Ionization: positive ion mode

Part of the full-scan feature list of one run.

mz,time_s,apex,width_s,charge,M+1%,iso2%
635.629,1003,9.1e1,5,-,-,-
486.494,1003,2.9e1,5,-,-,-
136.030,1003,1.6e1,4,-,-,-
596.606,1004,1.3e2,8,-,-,-
553.552,1004,7.0e1,7,-,-,-
491.441,1004,2.6e1,4,-,-,-
658.623,1004,8.8e1,3,-,-,-
558.508,1004,4.4e1,7,-,-,-
102.093,1004,2.7e1,10,-,-,-
656.611,1005,9.0e1,7,-,-,-
506.482,1005,4.6e1,5,-,-,-
454.440,1005,2.4e1,4,-,-,-
430.922,1005,1.0e2,8,-,-,-
563.522,1005,6.9e1,5,-,-,-
730.705,1005,4.9e1,5,-,-,-
646.634,1006,1.3e2,12,-,-,-
684.645,1006,6.9e1,5,-,-,-
609.613,1006,1.2e2,13,-,-,-
647.624,1006,9.0e1,10,-,-,-
670.639,1006,8.1e1,4,-,-,-
663.663,1006,7.9e1,4,-,-,-
687.660,1006,7.5e1,10,-,-,-
586.546,1006,7.0e1,7,-,-,-
706.703,1006,6.8e1,3,-,-,-
537.929,1006,2.1e1,6,-,-,-
624.646,1007,1.3e2,9,-,-,-
610.621,1007,1.2e2,5,-,-,-
540.549,1007,8.7e1,4,-,-,-
362.932,1007,6.2e1,7,-,-,-
136.025,1007,2.8e1,4,-,-,-
584.596,1007,7.2e1,5,-,-,-
732.743,1007,5.5e1,4,-,-,-
498.513,1007,4.8e1,4,-,-,-
678.678,1008,1.0e2,12,-,-,-
652.675,1008,1.0e2,9,-,-,-
633.607,1008,9.6e1,7,-,-,-
718.725,1008,5.4e1,4,-,-,-
646.626,1008,1.3e2,4,-,-,-
524.520,1008,1.1e2,4,-,-,-
548.526,1008,1.1e2,5,-,-,-
565.557,1008,8.7e1,5,-,-,-
567.571,1008,7.9e1,6,-,-,-
667.666,1008,5.4e1,5,-,-,-
628.582,1009,9.2e1,4,-,-,-
675.664,1009,7.4e1,10,-,-,-
671.637,1009,7.0e1,7,-,-,-
512.517,1009,6.9e1,10,-,-,-
494.477,1009,6.1e1,6,-,-,-
681.696,1009,4.5e1,4,-,-,-
610.632,1009,1.3e2,6,-,-,-
661.631,1009,8.3e1,4,-,-,-
526.533,1009,8.1e1,13,-,-,-
560.524,1009,8.1e1,3,-,-,-
144.985,1009,6.8e1,5,-,-,-
521.483,1009,4.4e1,5,-,-,-
713.667,1009,4.3e1,3,-,-,-
136.029,1009,2.6e1,8,-,-,-
692.693,1010,9.8e1,4,-,-,-
645.609,1010,8.3e1,7,-,-,-
536.168,1010,7.0e1,5,-,-,-
600.539,1010,6.2e1,5,-,-,-
468.452,1010,2.8e1,7,-,-,-
149.934,1010,1.9e1,6,-,-,-
630.597,1010,1.2e2,9,-,-,-
638.650,1010,1.1e2,4,-,-,-
643.592,1010,7.1e1,6,-,-,-
587.529,1010,5.1e1,3,-,-,-
676.673,1011,1.0e2,6,-,-,-
631.600,1011,8.6e1,7,-,-,-
649.649,1011,8.6e1,4,-,-,-
628.599,1011,8.4e1,6,-,-,-
391.297,1011,6.9e1,3,-,-,-
406.338,1011,6.7e1,4,-,-,-
492.454,1011,3.8e1,3,-,-,-
660.651,1011,1.2e2,6,-,-,-
674.664,1011,1.2e2,7,-,-,-
586.538,1011,7.5e1,3,-,-,-
654.596,1011,7.0e1,6,-,-,-
655.621,1011,6.2e1,4,-,-,-
545.476,1011,4.4e1,10,-,-,-
538.538,1012,1.2e2,8,-,-,-
616.589,1012,1.2e2,9,-,-,-
605.585,1012,1.1e2,8,-,-,-
574.534,1012,9.5e1,16,-,-,-
656.614,1012,9.3e1,6,-,-,-
665.677,1012,7.7e1,5,-,-,-
584.483,1012,3.5e1,4,-,-,-
103.958,1012,2.2e1,9,-,-,-
785.750,1012,1.8e1,4,-,-,-
588.547,1012,1.1e2,8,-,-,-
686.669,1012,8.6e1,5,-,-,-
510.507,1012,8.0e1,6,-,-,-
589.550,1012,7.3e1,5,-,-,-
730.729,1012,6.9e1,8,-,-,-
704.695,1012,6.7e1,3,-,-,-
699.649,1012,5.8e1,3,-,-,-
479.427,1012,2.8e1,4,-,-,-
752.732,1012,2.7e1,2,-,-,-
688.677,1013,1.0e2,4,-,-,-
589.561,1013,8.0e1,6,-,-,-
265.971,1013,7.6e1,9,-,-,-
508.492,1013,7.4e1,7,-,-,-
391.292,1013,4.6e1,4,-,-,-
146.978,1013,2.5e1,6,-,-,-
662.668,1013,1.3e2,9,-,-,-
621.612,1013,1.3e2,13,-,-,-
512.528,1013,7.1e1,3,-,-,-
539.534,1013,6.4e1,5,-,-,-
725.686,1013,4.2e1,3,-,-,-
471.346,1013,2.5e1,4,-,-,-
536.525,1014,1.1e2,9,-,-,-
158.969,1014,1.1e2,21,-,-,-
534.513,1014,8.0e1,5,-,-,-
685.648,1014,6.8e1,13,-,-,-
532.492,1014,6.6e1,5,-,-,-
701.684,1014,6.1e1,7,-,-,-
557.492,1014,4.1e1,4,-,-,-
665.551,1014,2.7e1,4,-,-,-
560.519,1014,8.3e1,3,-,-,-
657.584,1014,6.0e1,4,-,-,-
399.310,1014,5.5e1,5,-,-,-
712.685,1014,4.7e1,4,-,-,-
754.741,1014,2.9e1,4,-,-,-
576.548,1015,1.1e2,9,-,-,-
575.538,1015,6.4e1,5,-,-,-
327.254,1015,1.5e1,3,-,-,-
554.563,1015,1.1e2,5,-,-,-
524.525,1015,1.1e2,4,-,-,-
635.634,1015,9.5e1,5,-,-,-
659.631,1015,9.4e1,10,-,-,-
553.547,1015,8.7e1,12,-,-,-
647.622,1015,8.6e1,10,-,-,-
687.637,1015,6.7e1,6,-,-,-
572.517,1015,6.6e1,4,-,-,-
533.487,1015,5.3e1,5,-,-,-
766.746,1015,3.7e1,6,-,-,-
692.709,1016,9.4e1,5,-,-,-
629.585,1016,7.8e1,9,-,-,-
567.568,1016,7.0e1,5,-,-,-
665.665,1016,6.6e1,4,-,-,-
809.851,1016,2.5e1,5,-,-,-
421.342,1016,2.4e1,4,-,-,-
649.636,1016,9.8e1,8,-,-,-
663.662,1016,9.2e1,5,-,-,-
540.544,1016,8.7e1,5,-,-,-
615.566,1016,6.9e1,5,-,-,-
523.506,1016,6.5e1,7,-,-,-
537.518,1016,6.2e1,5,-,-,-
501.404,1016,2.8e1,6,-,-,-
624.645,1017,1.2e2,7,-,-,-
616.586,1017,1.2e2,6,-,-,-
686.668,1017,7.8e1,3,-,-,-
748.762,1017,3.6e1,6,-,-,-
711.702,1017,2.3e1,4,-,-,-
562.540,1017,1.1e2,4,-,-,-
510.500,1017,7.0e1,5,-,-,-
522.499,1017,6.2e1,4,-,-,-
683.642,1017,4.8e1,5,-,-,-
146.988,1017,4.3e1,7,-,-,-
653.684,1017,4.0e1,4,-,-,-
486.271,1018,8.3e1,13,-,-,-
673.639,1018,5.3e1,4,-,-,-
750.766,1018,3.2e1,3,-,-,-
733.783,1018,1.6e1,3,-,-,-
323.335,1019,4.5e1,3,-,-,-
284.191,1019,9.3e1,5,-,-,-
392.312,1020,5.7e1,4,-,-,-
340.783,1020,3.4e1,6,-,-,-
248.168,1020,3.3e1,3,-,-,-
184.176,1020,2.7e1,3,-,-,-
494.462,1020,2.6e1,3,-,-,-
146.985,1022,3.5e1,16,-,-,-
414.283,1022,2.9e1,8,-,-,-
490.429,1022,2.7e1,4,-,-,-
684.652,1023,1.0e2,5,-,-,-
645.620,1023,9.2e1,3,-,-,-
510.509,1023,9.0e1,5,-,-,-
553.543,1023,8.5e1,4,-,-,-
704.710,1023,7.9e1,6,-,-,-
544.486,1023,4.9e1,4,-,-,-
515.420,1023,3.1e1,7,-,-,-
680.687,1023,1.2e2,7,-,-,-
659.619,1023,1.1e2,6,-,-,-
637.631,1023,1.0e2,4,-,-,-
663.649,1023,9.8e1,3,-,-,-
691.685,1023,8.4e1,6,-,-,-
714.698,1023,7.7e1,4,-,-,-
498.510,1023,6.3e1,5,-,-,-
504.453,1023,3.7e1,5,-,-,-
536.520,1024,1.3e2,7,-,-,-
614.574,1024,1.1e2,6,-,-,-
734.742,1024,9.4e1,6,-,-,-
558.516,1024,7.0e1,5,-,-,-
702.887,1024,6.9e1,8,-,-,-
605.580,1024,1.2e2,4,-,-,-
686.661,1024,1.0e2,6,-,-,-
716.707,1024,9.3e1,5,-,-,-
563.537,1024,9.2e1,5,-,-,-
707.717,1024,5.1e1,8,-,-,-
478.440,1024,3.6e1,6,-,-,-
